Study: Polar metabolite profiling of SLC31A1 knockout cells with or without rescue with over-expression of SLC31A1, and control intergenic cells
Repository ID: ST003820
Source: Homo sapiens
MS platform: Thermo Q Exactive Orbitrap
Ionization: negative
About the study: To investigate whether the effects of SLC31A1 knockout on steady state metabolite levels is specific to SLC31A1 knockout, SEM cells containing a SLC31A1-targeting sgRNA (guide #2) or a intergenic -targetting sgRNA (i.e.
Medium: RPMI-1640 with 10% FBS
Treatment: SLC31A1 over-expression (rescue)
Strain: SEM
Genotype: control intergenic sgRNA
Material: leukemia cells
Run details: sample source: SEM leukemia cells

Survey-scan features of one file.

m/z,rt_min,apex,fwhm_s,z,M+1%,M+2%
352.858,15.24,4.7e5,66,-,-,-
138.020,15.30,1.3e6,36,-,-,-
105.019,15.30,1.1e6,13,-,-,-
381.988,15.32,1.5e6,15,1,17,4
94.993,15.35,3.2e5,13,-,-,-
238.892,15.41,1.2e6,18,-,-,-
135.945,15.43,3.3e5,158,-,-,-
76.970,15.46,3.0e6,8,-,-,-
94.993,15.57,3.1e5,11,-,-,-
76.970,15.62,3.1e6,8,-,-,-
105.019,15.62,1.0e6,7,-,-,-
790.939,15.62,1.0e6,7,1,31,20
510.887,15.65,4.9e5,19,1,30,-
135.030,15.70,1.3e6,16,-,-,-
105.019,15.70,1.0e6,7,-,-,-
94.977,15.73,3.1e5,5,-,-,-
96.978,15.79,1.5e6,51,-,-,-
328.925,15.79,3.7e5,164,-,-,-
94.993,15.79,3.5e5,7,-,-,-
76.970,15.81,3.3e6,65,-,-,-
95.980,15.81,2.1e6,49,-,-,-
406.903,15.81,3.4e5,151,-,-,-
444.948,15.84,9.9e5,21,-,-,-
105.019,15.95,1.0e6,11,-,-,-
279.000,15.95,4.4e5,11,-,-,-
94.993,15.95,3.7e5,7,-,-,-
138.988,16.00,3.6e5,238,-,-,-
790.939,16.11,1.1e6,7,1,31,24
351.003,16.14,3.5e5,19,-,-,-
214.983,16.19,8.3e5,13,-,-,-
80.965,16.25,7.0e5,104,-,-,-
94.993,16.25,3.5e5,8,-,-,-
95.980,16.27,2.0e6,20,-,-,-
94.978,16.27,3.1e5,10,-,-,-
94.984,16.44,3.4e5,16,-,-,-
105.019,16.55,9.3e5,10,-,-,-
138.020,16.57,1.2e6,38,-,-,-
94.993,16.68,3.8e5,16,-,-,-
95.980,16.79,2.0e6,18,-,-,-
76.970,16.82,3.0e6,20,-,-,-
